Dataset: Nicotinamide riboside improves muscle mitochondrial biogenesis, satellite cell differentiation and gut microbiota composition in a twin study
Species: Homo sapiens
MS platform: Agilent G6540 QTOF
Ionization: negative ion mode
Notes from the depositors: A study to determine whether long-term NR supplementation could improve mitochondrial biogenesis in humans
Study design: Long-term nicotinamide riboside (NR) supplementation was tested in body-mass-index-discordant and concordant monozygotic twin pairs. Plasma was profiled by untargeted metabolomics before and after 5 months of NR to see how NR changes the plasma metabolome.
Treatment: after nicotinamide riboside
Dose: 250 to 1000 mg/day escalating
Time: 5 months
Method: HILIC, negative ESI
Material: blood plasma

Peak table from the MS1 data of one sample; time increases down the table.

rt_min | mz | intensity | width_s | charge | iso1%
11.18 | 290.999 | 1.1e3 | 4 | - | -
11.18 | 791.006 | 1.0e3 | 37 | - | -
11.18 | 282.999 | 1.0e3 | 13 | - | -
11.18 | 753.001 | 9.6e2 | 13 | - | -
11.18 | 744.998 | 9.6e2 | 11 | - | -
11.18 | 933.008 | 8.7e2 | 73 | - | -
11.19 | 438.997 | 1.2e3 | 7 | - | -
11.19 | 524.997 | 1.1e3 | 34 | - | -
11.19 | 721.004 | 1.1e3 | 23 | - | -
11.19 | 577.002 | 1.0e3 | 15 | - | -
11.19 | 286.991 | 9.7e2 | 9 | - | -
11.19 | 250.991 | 9.3e2 | 6 | - | -
11.19 | 947.014 | 8.3e2 | 26 | - | -
11.20 | 645.000 | 1.2e3 | 60 | - | -
11.20 | 675.000 | 1.1e3 | 21 | - | -
11.20 | 550.995 | 1.1e3 | 6 | - | -
11.20 | 680.999 | 1.1e3 | 12 | - | -
11.20 | 827.004 | 1.0e3 | 56 | - | -
11.20 | 735.004 | 9.6e2 | 29 | - | -
11.21 | 556.999 | 1.2e3 | 42 | - | -
11.21 | 747.001 | 1.2e3 | 46 | - | -
11.21 | 600.997 | 1.1e3 | 8 | - | -
11.21 | 745.005 | 1.0e3 | 22 | - | -
11.21 | 417.003 | 1.0e3 | 4 | - | -
11.21 | 274.995 | 8.6e2 | 4 | - | -
11.21 | 935.006 | 8.5e2 | 22 | - | -
11.22 | 453.000 | 1.2e3 | 6 | - | -
11.22 | 354.995 | 1.2e3 | 35 | - | -
11.22 | 713.005 | 1.1e3 | 17 | - | -
11.22 | 281.003 | 9.1e2 | 7 | - | -
11.22 | 250.994 | 9.1e2 | 4 | - | -
11.22 | 762.996 | 8.8e2 | 17 | - | -
11.22 | 290.994 | 8.2e2 | 6 | - | -
11.22 | 957.009 | 8.1e2 | 34 | - | -
11.23 | 547.000 | 1.3e3 | 8 | - | -
11.23 | 694.999 | 1.2e3 | 33 | - | -
11.23 | 701.003 | 1.1e3 | 21 | - | -
11.23 | 725.001 | 1.0e3 | 34 | - | -
11.23 | 857.010 | 1.0e3 | 30 | - | -
11.24 | 510.998 | 1.2e3 | 34 | - | -
11.24 | 759.002 | 1.2e3 | 39 | - | -
11.24 | 410.994 | 1.2e3 | 27 | - | -
11.24 | 558.998 | 1.2e3 | 8 | - | -
11.24 | 568.996 | 1.1e3 | 11 | - | -
11.24 | 426.995 | 1.1e3 | 4 | - | -
11.24 | 822.999 | 1.1e3 | 4 | - | -
11.24 | 664.994 | 1.0e3 | 3 | - | -
11.24 | 783.004 | 1.0e3 | 78 | - | -
11.24 | 288.996 | 1.0e3 | 4 | - | -
11.24 | 536.994 | 9.7e2 | 7 | - | -
11.24 | 831.005 | 9.7e2 | 68 | - | -
11.24 | 905.006 | 9.7e2 | 46 | - | -
11.24 | 897.005 | 8.6e2 | 21 | - | -
11.25 | 516.999 | 1.2e3 | 25 | - | -
11.25 | 839.001 | 1.1e3 | 13 | - | -
11.25 | 703.000 | 1.1e3 | 29 | - | -
11.25 | 118.993 | 1.1e3 | 14 | - | -
11.25 | 739.002 | 1.0e3 | 28 | - | -
11.25 | 851.010 | 8.2e2 | 6 | - | -
11.26 | 672.999 | 1.3e3 | 64 | - | -
11.26 | 623.000 | 1.1e3 | 16 | - | -
11.26 | 354.987 | 1.1e3 | 4 | - | -
11.26 | 887.004 | 9.2e2 | 24 | - | -
11.26 | 927.005 | 8.7e2 | 21 | - | -
11.27 | 306.995 | 1.2e3 | 25 | - | -
11.27 | 246.983 | 1.1e3 | 6 | - | -
11.27 | 692.994 | 1.1e3 | 7 | - | -
11.27 | 707.004 | 1.0e3 | 7 | - | -
11.27 | 951.004 | 9.1e2 | 24 | - | -
11.28 | 280.985 | 1.2e3 | 14 | - | -
11.28 | 508.996 | 1.2e3 | 29 | - | -
11.28 | 667.001 | 1.1e3 | 23 | - | -
11.28 | 773.007 | 1.1e3 | 12 | - | -
11.28 | 937.005 | 9.6e2 | 39 | - | -
11.28 | 334.996 | 9.6e2 | 4 | - | -
11.28 | 837.005 | 9.3e2 | 75 | - | -
11.29 | 614.999 | 1.1e3 | 40 | - | -
11.29 | 402.993 | 1.1e3 | 13 | - | -
11.29 | 693.003 | 1.1e3 | 45 | - | -
11.29 | 821.007 | 1.0e3 | 50 | - | -
11.29 | 809.004 | 9.8e2 | 21 | - | -
11.29 | 284.997 | 9.4e2 | 6 | - | -
11.29 | 875.001 | 8.3e2 | 10 | - | -
11.30 | 570.997 | 1.1e3 | 21 | - | -
11.30 | 777.006 | 1.0e3 | 28 | - | -
11.30 | 579.002 | 1.0e3 | 6 | - | -
11.30 | 829.003 | 9.3e2 | 26 | - | -
11.30 | 723.007 | 9.0e2 | 5 | - | -
11.30 | 236.980 | 8.5e2 | 9 | - | -
11.30 | 252.989 | 8.1e2 | 5 | - | -
11.31 | 549.002 | 1.2e3 | 16 | - | -
11.31 | 340.998 | 1.1e3 | 10 | - | -
11.31 | 573.001 | 1.1e3 | 16 | - | -
11.31 | 691.000 | 1.1e3 | 61 | - | -
11.31 | 468.995 | 1.1e3 | 7 | - | -
11.31 | 789.002 | 1.1e3 | 10 | - | -
11.31 | 737.004 | 1.1e3 | 24 | - | -
11.31 | 380.995 | 1.0e3 | 18 | - | -
11.31 | 561.005 | 1.0e3 | 5 | - | -
11.31 | 649.005 | 9.5e2 | 4 | - | -
